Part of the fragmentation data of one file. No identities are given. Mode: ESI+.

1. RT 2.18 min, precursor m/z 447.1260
+++, over 33%: [447.1260]
+, up to 8%: [79.0217; 92.0290]

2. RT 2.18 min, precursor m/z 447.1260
+++, over 33%: [447.1257]

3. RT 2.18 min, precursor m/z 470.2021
+++, over 33%: [349.0701; 442.1706]
++, 8 to 33%: [318.0487; 350.0695; 443.1780; 447.1260; 470.2021]
+, up to 8%: [448.1313]

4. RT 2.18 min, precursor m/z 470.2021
+++, over 33%: [470.2017]

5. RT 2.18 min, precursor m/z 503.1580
+++, over 33%: [79.0217]
+, up to 8%: [63.9984]

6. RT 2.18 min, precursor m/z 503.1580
+++, over 33%: [79.0217]
+, up to 8%: [63.9984]

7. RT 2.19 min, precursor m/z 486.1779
+++, over 33%: [176.0083; 247.1323; 265.1428; 311.0885; 350.0954; 444.2219; 449.1771]
++, 8 to 33%: [229.1218; 240.9870; 248.1358; 256.9593; 266.1461; 272.0812; 273.9620; 301.9569; 312.0878; 319.0009; 351.0946; 427.1954; 445.2252; 446.1671; 450.1805]
+, up to 8%: [177.0059; 197.1168; 201.1269; 219.0096; 219.9721; 319.0749]

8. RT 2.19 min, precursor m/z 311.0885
+++, over 33%: [247.1324; 311.0885]
++, 8 to 33%: [248.1358; 292.5949]

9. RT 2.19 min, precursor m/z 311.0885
+++, over 33%: [79.0216; 272.0817]
++, 8 to 33%: [98.9754; 116.9857; 158.0244; 158.9963; 176.9892; 177.0069; 195.0001; 203.1428; 233.0750]
+, up to 8%: [107.0854; 119.0854; 133.1012; 147.0807; 161.0959; 175.1481; 212.0696; 242.0803; 281.0867]

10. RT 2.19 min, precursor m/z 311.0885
+++, over 33%: [79.0216; 272.0818]
++, 8 to 33%: [98.9754; 116.9857; 158.9962; 161.0959; 176.9893; 177.0069; 203.1429; 233.0747]
+, up to 8%: [92.0288; 107.0855; 119.0853; 121.0647; 128.9858; 133.1013; 145.1014; 147.0804; 158.0249; 173.0956; 175.1480; 194.9996; 212.0707; 220.0854; 281.0880]

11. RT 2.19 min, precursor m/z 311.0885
+++, over 33%: [79.0216; 272.0817]
++, 8 to 33%: [98.9754; 116.9857; 158.9963; 176.9891; 177.0069; 194.9993; 203.1430; 233.0746]
+, up to 8%: [92.0288; 119.0853; 133.1010; 147.0805; 158.0246; 161.0963; 173.0963; 212.0698; 220.0854; 281.0864]

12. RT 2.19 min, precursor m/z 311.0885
+++, over 33%: [79.0216; 272.0818]
++, 8 to 33%: [98.9753; 116.9857; 158.0245; 158.9962; 177.0071; 195.0000; 203.1421; 233.0747]
+, up to 8%: [85.0287; 161.0963; 172.9522; 173.0963; 176.9897]

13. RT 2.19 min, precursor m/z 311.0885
+++, over 33%: [79.0217; 272.0822]
++, 8 to 33%: [98.9754; 116.9858; 158.9962; 177.0070; 203.1431; 209.9648; 233.0758]

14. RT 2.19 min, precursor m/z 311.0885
+++, over 33%: [79.0215; 272.0818]
++, 8 to 33%: [98.9750; 116.9859; 158.9963; 177.0067; 203.1423; 233.0737]

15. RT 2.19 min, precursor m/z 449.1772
+++, over 33%: [449.1774]
+, up to 8%: [92.0301]

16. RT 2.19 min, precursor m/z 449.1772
+++, over 33%: [449.1772]
+, up to 8%: [92.0291]

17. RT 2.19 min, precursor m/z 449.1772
+++, over 33%: [449.1774]
+, up to 8%: [449.2412]

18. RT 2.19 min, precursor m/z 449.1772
+++, over 33%: [449.1777]
++, 8 to 33%: [92.0285]

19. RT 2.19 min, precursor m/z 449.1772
+++, over 33%: [449.1782]

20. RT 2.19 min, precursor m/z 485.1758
+++, over 33%: [311.0885; 350.0955; 485.1758]
++, 8 to 33%: [229.1219; 272.0814; 312.0878; 319.0749; 351.0949]
+, up to 8%: [201.1271; 219.1376; 280.0679; 358.0816; 472.2531]

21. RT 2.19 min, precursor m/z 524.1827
+++, over 33%: [446.1689; 446.6705]
++, 8 to 33%: [158.9965; 203.1424; 233.0748; 321.1005; 323.1063; 365.1430]
+, up to 8%: [85.0287; 98.9754; 177.0068; 242.0797; 314.1003; 339.1107; 356.1372; 483.1542]

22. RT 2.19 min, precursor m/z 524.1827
+++, over 33%: [446.1690; 446.6705]
++, 8 to 33%: [158.9962; 203.1426; 233.0750; 321.1005; 323.1063; 356.1379; 365.1431]
+, up to 8%: [85.0287; 177.0066; 314.1018; 334.1415; 339.1109; 483.1549]

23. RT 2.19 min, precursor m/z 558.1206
+++, over 33%: [480.1068]
++, 8 to 33%: [191.9536; 209.9639; 311.9953; 354.0755; 378.0758; 558.1199]
+, up to 8%: [92.0264; 293.9852; 336.0647]

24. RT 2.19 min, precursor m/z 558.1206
+++, over 33%: [480.1069]
++, 8 to 33%: [191.9533; 209.9644; 293.9849; 311.9963; 378.0747; 558.1224]
+, up to 8%: [55.9351; 92.0271; 185.9620; 336.0652; 354.0755; 404.0915]

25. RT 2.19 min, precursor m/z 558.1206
+++, over 33%: [480.1064]
++, 8 to 33%: [191.9536; 209.9637; 293.9848; 311.9952; 336.0651; 378.0753; 558.1198]
+, up to 8%: [196.0184; 215.9719; 274.0642; 354.0764; 391.0807; 480.1769]

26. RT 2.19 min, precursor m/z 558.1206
+++, over 33%: [480.1075]
++, 8 to 33%: [191.9538; 378.0753]

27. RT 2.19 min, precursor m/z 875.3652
+++, over 33%: [311.0885; 350.0955; 505.2092; 506.2125; 558.1206]
++, 8 to 33%: [229.1219; 272.0814; 312.0878; 351.0949; 485.1758; 493.1621; 507.2103; 524.1827; 525.1843; 532.1692; 549.1734; 559.1265; 613.2692; 659.2621; 698.2700; 706.2563; 853.3839; 870.4103; 871.4134; 872.3536; 872.8583; 873.3588; 875.3652]

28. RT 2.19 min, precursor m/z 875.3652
+++, over 33%: [449.1773]

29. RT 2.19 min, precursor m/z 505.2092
+++, over 33%: [311.0885; 350.0955; 505.2092]
++, 8 to 33%: [229.1219; 272.0814; 312.0878; 351.0949; 485.1758; 485.6773; 493.1621]
+, up to 8%: [201.1271; 219.1376; 280.0679; 319.0749; 358.0816; 472.2531; 486.1776; 493.6638; 494.1635]

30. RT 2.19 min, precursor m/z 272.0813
+++, over 33%: [229.1219; 272.0814]
++, 8 to 33%: [201.1271; 219.1376]
+, up to 8%: [173.0957; 202.1302; 203.1427; 220.1410; 230.1252]

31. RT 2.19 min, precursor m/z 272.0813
+++, over 33%: [79.0216; 98.9755; 116.9856; 158.9965; 177.0067; 193.9528; 203.1434]
++, 8 to 33%: [92.0301; 211.9646; 233.0755]

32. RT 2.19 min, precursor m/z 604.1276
+++, over 33%: [311.0885; 350.0955; 485.1758; 524.1827; 558.1206]
++, 8 to 33%: [229.1219; 272.0812; 312.0878; 319.0749; 351.0949; 446.1674; 485.6773; 493.1621; 525.1839; 532.1692; 549.1734; 559.1265; 589.1617]
+, up to 8%: [201.1271; 280.0679; 358.0816; 472.2531; 486.1776; 493.6638; 494.1635; 532.6705; 533.1703; 560.1287]

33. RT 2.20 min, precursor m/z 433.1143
+++, over 33%: [378.2485]
++, 8 to 33%: [379.2518]
+, up to 8%: [249.1517; 303.0936; 433.1143]

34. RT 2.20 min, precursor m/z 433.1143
+++, over 33%: [283.0605; 313.0706]

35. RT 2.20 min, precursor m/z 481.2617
+++, over 33%: [245.1019; 267.0836; 476.3062; 481.2617]

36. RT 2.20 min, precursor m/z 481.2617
+++, over 33%: [481.2618]

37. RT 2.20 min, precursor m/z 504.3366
+++, over 33%: [89.0599; 92.0256; 504.3347]

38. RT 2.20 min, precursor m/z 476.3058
+++, over 33%: [89.0597; 133.0853]

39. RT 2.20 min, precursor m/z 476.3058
+++, over 33%: [89.0601; 92.0287]

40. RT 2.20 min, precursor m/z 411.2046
+++, over 33%: [225.0793; 264.0864; 355.1726; 378.2485; 411.2046]
++, 8 to 33%: [171.1378; 265.0846; 333.1907; 356.1758; 379.2518; 391.1711; 399.1574]
+, up to 8%: [371.1470]

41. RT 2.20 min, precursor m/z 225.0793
+++, over 33%: [225.0793]
++, 8 to 33%: [171.1378]
+, up to 8%: [172.1412; 206.5858]

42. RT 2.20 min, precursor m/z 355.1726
+++, over 33%: [355.1725]
+, up to 8%: [355.0826]

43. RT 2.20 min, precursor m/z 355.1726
+++, over 33%: [355.1724]
+, up to 8%: [92.0287]

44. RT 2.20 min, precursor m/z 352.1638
+++, over 33%: [225.0793; 264.0863]
++, 8 to 33%: [265.0846; 352.1638]
+, up to 8%: [226.0762; 303.0936]

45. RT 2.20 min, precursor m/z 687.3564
+++, over 33%: [225.0793; 264.0864; 350.2173; 355.1726; 411.2046]
++, 8 to 33%: [171.1378; 351.2206; 356.1758; 378.2485; 412.2075; 464.1159; 465.1214; 687.3564]
+, up to 8%: [265.0846; 379.2518; 399.1574; 518.2559; 682.4006]

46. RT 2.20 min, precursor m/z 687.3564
+++, over 33%: [355.1726]

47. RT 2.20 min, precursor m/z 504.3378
+++, over 33%: [360.1507; 476.3065; 504.3378]
++, 8 to 33%: [477.3100]

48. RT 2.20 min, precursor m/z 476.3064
+++, over 33%: [225.0793; 264.0864; 350.2173; 355.1726; 411.2046]
++, 8 to 33%: [171.1378; 351.2206; 356.1758; 378.2485; 412.2075; 464.1159; 465.1214]
+, up to 8%: [265.0846; 379.2518; 399.1574]

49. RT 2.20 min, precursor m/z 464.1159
+++, over 33%: [264.0863; 350.2173; 355.1726; 411.2046]
++, 8 to 33%: [171.1378; 351.2206; 356.1758; 412.2075; 464.1159]
+, up to 8%: [265.0846; 399.1574]

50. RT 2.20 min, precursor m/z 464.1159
+++, over 33%: [386.1019; 464.1162]
++, 8 to 33%: [131.9868; 191.9535; 209.9644; 215.9724; 266.0600; 284.0701; 311.9950; 368.0916]
+, up to 8%: [92.0255; 153.1274; 157.9661; 161.9612; 184.0181; 185.9624; 187.9769; 242.0606; 243.0679; 260.0705; 293.9861; 298.0870]

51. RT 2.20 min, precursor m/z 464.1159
+++, over 33%: [386.1018; 464.1151]
++, 8 to 33%: [191.9536; 209.9643; 260.0702; 266.0596; 284.0704; 293.9850; 311.9962; 368.0927]
+, up to 8%: [92.0270; 131.9871; 150.9516; 196.9569; 215.9718; 242.0596; 279.0678; 298.0874; 338.0791]
